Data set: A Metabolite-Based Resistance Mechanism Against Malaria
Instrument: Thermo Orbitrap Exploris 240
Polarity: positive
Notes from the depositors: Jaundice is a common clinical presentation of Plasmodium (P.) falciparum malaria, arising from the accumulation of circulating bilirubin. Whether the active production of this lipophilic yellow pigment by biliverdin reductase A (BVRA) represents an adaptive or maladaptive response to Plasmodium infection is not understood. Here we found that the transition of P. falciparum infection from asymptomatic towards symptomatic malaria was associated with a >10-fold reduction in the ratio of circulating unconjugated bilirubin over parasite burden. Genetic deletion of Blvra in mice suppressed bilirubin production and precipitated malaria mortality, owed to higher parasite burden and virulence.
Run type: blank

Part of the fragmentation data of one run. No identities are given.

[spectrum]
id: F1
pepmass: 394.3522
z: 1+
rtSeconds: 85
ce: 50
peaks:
394.3476=100,
323.2561=57,
134.0969=51,
209.0950=48,
368.8018=48,
89.0596=41

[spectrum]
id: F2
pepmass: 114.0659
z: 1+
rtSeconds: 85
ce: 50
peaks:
114.0658=100,
44.0495=75

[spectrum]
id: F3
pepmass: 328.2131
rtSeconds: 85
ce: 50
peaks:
89.0595=100,
97.0337=42,
118.8802=41,
95.0539=40,
139.8944=40,
115.0869=39,
124.0779=37

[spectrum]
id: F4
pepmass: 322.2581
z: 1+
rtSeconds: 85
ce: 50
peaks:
305.2583=100,
74.2449=41,
59.6832=40,
105.4062=40,
77.4366=39

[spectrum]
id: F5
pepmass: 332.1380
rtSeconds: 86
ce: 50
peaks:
91.0541=100,
58.0651=42,
240.2684=26

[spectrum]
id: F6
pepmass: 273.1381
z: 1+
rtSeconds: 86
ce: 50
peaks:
180.0807=100,
273.1343=75,
167.0737=69,
79.0108=23,
247.7242=23,
259.8127=21,
63.8830=21

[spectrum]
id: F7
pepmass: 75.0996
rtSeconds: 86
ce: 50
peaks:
75.0995=100,
53.4404=11

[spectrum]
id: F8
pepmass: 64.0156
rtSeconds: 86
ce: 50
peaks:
57.3919=100,
40.2076=91

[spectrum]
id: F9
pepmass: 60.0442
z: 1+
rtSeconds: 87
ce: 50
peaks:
60.0443=100,
43.0178=35,
42.0338=1

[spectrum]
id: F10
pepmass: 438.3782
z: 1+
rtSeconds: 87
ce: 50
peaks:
89.0598=100,
151.1023=54,
424.9221=50,
196.1990=44

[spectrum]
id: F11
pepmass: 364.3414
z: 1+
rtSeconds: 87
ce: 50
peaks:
254.1900=100,
80.6766=96,
53.8881=95,
70.0741=95,
148.0974=90,
73.1717=79

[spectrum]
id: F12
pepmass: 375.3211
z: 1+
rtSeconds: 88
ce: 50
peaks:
51.2426=100,
69.6517=100,
58.3510=96,
86.9581=85,
73.2966=84,
78.8173=83

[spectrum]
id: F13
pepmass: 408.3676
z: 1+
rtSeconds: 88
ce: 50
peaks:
137.2031=100,
156.7931=98,
326.9873=96,
67.1065=95,
125.7867=95,
148.9863=89

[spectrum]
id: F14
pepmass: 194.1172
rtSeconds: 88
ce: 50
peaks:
135.0443=100,
95.0246=36,
58.0651=31,
95.0450=31

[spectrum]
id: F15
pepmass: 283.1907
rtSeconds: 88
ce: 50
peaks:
89.0597=100,
133.0861=30,
206.8034=19,
52.0799=19

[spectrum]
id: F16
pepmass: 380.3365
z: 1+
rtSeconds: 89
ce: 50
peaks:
81.6624=100,
78.3934=92,
61.8246=90,
354.9417=86,
345.7889=83,
51.9304=79,
62.2280=78

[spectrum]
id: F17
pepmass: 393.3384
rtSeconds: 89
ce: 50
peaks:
322.2534=100,
250.1587=16,
120.0108=16,
57.6872=13,
78.7621=13,
237.3283=12,
95.4794=12

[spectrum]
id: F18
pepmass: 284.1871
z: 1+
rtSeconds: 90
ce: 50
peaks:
133.0855=100,
89.0601=88,
76.0341=77,
130.0856=75

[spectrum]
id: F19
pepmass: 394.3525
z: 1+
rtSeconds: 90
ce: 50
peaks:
285.0519=100,
323.2586=99,
114.9714=71

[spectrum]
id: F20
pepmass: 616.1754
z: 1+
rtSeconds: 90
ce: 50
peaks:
616.1752=100,
557.1618=95,
498.1480=90,
497.1421=33,
291.7000=19,
148.9911=16,
242.9473=14

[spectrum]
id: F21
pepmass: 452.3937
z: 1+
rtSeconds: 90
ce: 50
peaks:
89.0595=100,
287.2350=45,
355.0931=43,
65.6968=41,
117.4099=40,
61.1462=39

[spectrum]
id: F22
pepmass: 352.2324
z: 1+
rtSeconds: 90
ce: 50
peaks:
154.5465=100,
77.5411=99,
111.7169=97,
70.4968=97,
64.7010=96,
114.4381=93

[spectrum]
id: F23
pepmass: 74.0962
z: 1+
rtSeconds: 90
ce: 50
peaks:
74.0963=100,
46.0651=10

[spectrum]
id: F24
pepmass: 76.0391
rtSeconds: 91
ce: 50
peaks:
76.0392=100,
55.5212=11

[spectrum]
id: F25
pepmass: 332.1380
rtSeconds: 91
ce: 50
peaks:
91.0541=100,
58.0650=42,
240.2684=24,
240.2998=1

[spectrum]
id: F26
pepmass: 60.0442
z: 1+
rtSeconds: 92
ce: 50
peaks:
60.0443=100,
43.0178=33,
42.0337=1

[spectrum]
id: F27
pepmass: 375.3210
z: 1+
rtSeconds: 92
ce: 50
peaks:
217.1137=100,
186.7535=97,
75.2416=96,
92.8463=92,
201.6395=92,
82.4615=91

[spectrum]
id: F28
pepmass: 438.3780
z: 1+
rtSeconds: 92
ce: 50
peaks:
89.0601=100,
133.0863=89,
110.0565=45,
276.1534=43

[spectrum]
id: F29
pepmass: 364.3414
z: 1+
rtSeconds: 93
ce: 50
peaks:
309.2568=100,
95.0945=99,
50.7506=95,
65.1399=91,
55.8188=89

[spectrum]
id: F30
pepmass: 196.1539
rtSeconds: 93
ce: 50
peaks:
45.0335=100,
46.0651=52,
92.1302=50,
58.9902=47

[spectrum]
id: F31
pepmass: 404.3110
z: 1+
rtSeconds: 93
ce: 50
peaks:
75.2022=100,
151.5801=85,
90.3190=79,
56.5525=78,
97.6260=77,
225.5584=77,
65.1347=74,
64.3371=73

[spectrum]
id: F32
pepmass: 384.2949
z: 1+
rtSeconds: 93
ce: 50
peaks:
57.1089=100,
63.2647=66

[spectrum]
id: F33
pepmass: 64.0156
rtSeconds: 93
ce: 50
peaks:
60.7569=100,
49.2201=91,
42.2949=88,
41.0229=87

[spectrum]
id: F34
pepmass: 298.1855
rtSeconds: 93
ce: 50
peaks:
87.0441=100,
56.4690=78,
60.4864=77,
50.8673=69,
76.6274=68,
136.6820=67,
157.3350=65,
294.0001=64,
63.1212=62

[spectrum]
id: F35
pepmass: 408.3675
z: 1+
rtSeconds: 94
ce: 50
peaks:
159.7081=100,
222.6173=93,
144.9536=83,
120.5868=78,
182.1411=73

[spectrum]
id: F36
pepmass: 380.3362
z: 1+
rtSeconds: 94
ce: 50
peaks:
89.0600=100,
93.2327=97,
58.8394=82,
98.4093=81,
94.9522=78,
245.5081=75,
195.1270=74,
59.8225=72,
165.2972=68

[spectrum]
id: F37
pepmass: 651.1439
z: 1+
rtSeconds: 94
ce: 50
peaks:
615.1692=100,
497.1433=60,
557.1638=59,
542.1415=49,
483.1236=45,
498.1518=44,
651.1453=25,
116.1406=23,
74.9931=21

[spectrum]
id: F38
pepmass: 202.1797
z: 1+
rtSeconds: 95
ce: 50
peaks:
202.1817=100,
83.6966=44,
92.2189=39,
137.6153=36,
66.1819=35

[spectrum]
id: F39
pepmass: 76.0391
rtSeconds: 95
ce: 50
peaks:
76.0395=100,
70.7799=15,
42.7005=14,
65.9822=13

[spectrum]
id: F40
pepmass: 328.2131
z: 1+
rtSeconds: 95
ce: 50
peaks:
134.2248=100,
88.6725=84,
66.5637=80

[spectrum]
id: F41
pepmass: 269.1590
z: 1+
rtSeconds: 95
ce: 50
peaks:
76.2225=100,
53.7157=91,
204.7549=85,
123.8321=81,
53.0343=80

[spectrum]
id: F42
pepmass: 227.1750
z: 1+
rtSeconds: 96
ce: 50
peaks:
104.1521=100,
123.7909=98

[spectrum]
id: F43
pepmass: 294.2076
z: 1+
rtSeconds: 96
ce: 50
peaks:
51.7871=100,
54.9701=83,
246.3823=80

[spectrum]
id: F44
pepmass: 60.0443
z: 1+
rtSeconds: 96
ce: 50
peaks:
60.0443=100,
43.0178=32,
42.0337=1

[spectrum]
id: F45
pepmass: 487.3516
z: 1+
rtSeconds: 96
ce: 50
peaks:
346.3341=100,
224.1381=37,
427.2823=37,
394.3015=35

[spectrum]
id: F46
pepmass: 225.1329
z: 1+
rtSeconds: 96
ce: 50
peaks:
89.9838=100,
52.3590=83,
209.8310=81,
72.8619=77,
87.8307=75,
82.7146=73,
61.4539=70,
91.0537=69

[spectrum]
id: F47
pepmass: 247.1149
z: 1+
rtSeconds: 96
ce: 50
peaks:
78.2643=100,
61.1430=97,
70.7025=87,
52.9232=83

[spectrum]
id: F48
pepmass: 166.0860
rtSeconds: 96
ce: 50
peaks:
120.0809=100,
79.7725=71,
49.8257=67

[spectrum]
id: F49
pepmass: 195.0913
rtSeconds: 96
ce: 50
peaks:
45.0334=100,
89.0599=31,
195.0922=30

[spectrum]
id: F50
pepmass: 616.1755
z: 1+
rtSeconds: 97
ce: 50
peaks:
498.1489=100,
616.1760=93,
557.1590=91,
497.1450=49,
182.0940=18,
306.1767=17,
79.9818=16,
232.8334=15

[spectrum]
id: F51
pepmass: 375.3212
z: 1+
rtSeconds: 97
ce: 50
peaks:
74.8226=100,
103.2711=90,
64.3450=90,
230.3501=90,
234.7224=89

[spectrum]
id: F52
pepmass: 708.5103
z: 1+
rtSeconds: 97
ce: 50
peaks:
495.2610=100,
551.3290=95,
383.1414=71,
327.0774=68,
439.2028=65,
607.3896=41,
324.2584=24,
251.0472=21,
225.8398=20,
150.1078=19

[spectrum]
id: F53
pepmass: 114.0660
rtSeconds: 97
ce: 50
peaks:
114.0664=100,
44.0495=99,
86.0715=18,
68.0495=16,
55.0736=13

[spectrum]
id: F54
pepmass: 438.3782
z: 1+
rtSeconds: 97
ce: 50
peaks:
89.0604=100,
133.0861=70,
104.8782=62,
210.4372=61,
138.4343=60

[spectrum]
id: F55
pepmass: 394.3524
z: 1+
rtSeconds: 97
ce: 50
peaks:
323.2572=100,
74.2938=30,
113.9555=28,
123.8278=26,
66.2705=25

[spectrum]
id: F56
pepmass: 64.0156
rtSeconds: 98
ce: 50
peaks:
56.0534=100,
47.8819=95

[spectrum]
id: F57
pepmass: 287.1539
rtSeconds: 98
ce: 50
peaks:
180.0803=100,
177.0679=60,
97.0050=35,
181.0887=18,
69.0093=15,
111.0210=15,
103.0300=12

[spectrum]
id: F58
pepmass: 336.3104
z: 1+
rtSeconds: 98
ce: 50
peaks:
258.9808=100,
258.0977=100,
182.9769=91,
216.0701=85

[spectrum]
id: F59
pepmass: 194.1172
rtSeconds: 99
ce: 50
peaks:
135.0438=100,
194.1168=77,
107.0495=24,
58.0651=23,
104.1291=14

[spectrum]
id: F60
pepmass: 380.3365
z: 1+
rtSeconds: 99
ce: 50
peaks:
139.7780=100,
185.0174=96,
340.3367=95,
148.2890=93,
165.5038=92,
96.4659=91,
93.3998=89,
96.7666=85

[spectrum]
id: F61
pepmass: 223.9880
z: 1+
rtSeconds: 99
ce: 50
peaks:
69.2909=100,
140.0497=87

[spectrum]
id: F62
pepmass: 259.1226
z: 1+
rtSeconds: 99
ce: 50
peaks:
167.0726=100,
259.1231=44,
78.0774=20,
139.9010=19

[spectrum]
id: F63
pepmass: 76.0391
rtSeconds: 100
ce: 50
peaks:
76.0391=100,
71.5592=22,
40.6787=15

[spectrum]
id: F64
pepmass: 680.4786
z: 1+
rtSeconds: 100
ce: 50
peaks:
94.9114=100,
139.6191=94,
76.0367=94,
71.8443=91,
80.3376=88

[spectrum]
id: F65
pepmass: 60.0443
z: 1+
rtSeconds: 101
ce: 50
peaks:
60.0443=100,
43.0178=29,
42.0337=1

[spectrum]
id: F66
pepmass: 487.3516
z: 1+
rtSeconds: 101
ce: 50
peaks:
269.8558=100,
379.4711=99,
228.4211=94,
210.4927=93,
124.2880=93,
127.6482=91,
59.6633=88,
111.5388=87,
70.7753=85,
69.7245=82,
307.7194=81

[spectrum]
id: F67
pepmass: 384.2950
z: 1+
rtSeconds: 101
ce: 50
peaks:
59.0492=100,
356.1726=93,
122.4764=90,
282.2568=86

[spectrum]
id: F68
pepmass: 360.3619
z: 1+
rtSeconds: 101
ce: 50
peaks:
91.0545=100,
360.3600=65,
58.0651=57,
254.0388=31

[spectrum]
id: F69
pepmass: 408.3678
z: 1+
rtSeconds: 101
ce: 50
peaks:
165.8905=100,
194.8046=95,
397.3722=87,
219.8630=85

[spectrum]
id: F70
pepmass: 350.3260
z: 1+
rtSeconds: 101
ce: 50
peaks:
116.7283=100,
149.3771=99,
110.9502=97,
53.3008=96,
61.8893=91,
91.5996=89,
61.1802=88,
134.3122=84

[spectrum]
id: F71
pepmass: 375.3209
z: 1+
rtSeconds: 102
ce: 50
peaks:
220.5968=100,
123.8670=93,
130.7450=87

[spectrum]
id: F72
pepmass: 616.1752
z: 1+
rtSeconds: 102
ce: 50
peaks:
616.1766=100,
557.1630=79,
498.1491=60,
497.1400=36

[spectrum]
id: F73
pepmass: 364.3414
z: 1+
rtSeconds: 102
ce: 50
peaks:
238.3415=100,
205.6759=100,
206.3184=98,
128.7757=96

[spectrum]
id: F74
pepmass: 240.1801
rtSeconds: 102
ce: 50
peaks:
58.6561=100,
183.5201=87,
75.9952=84,
181.2565=78
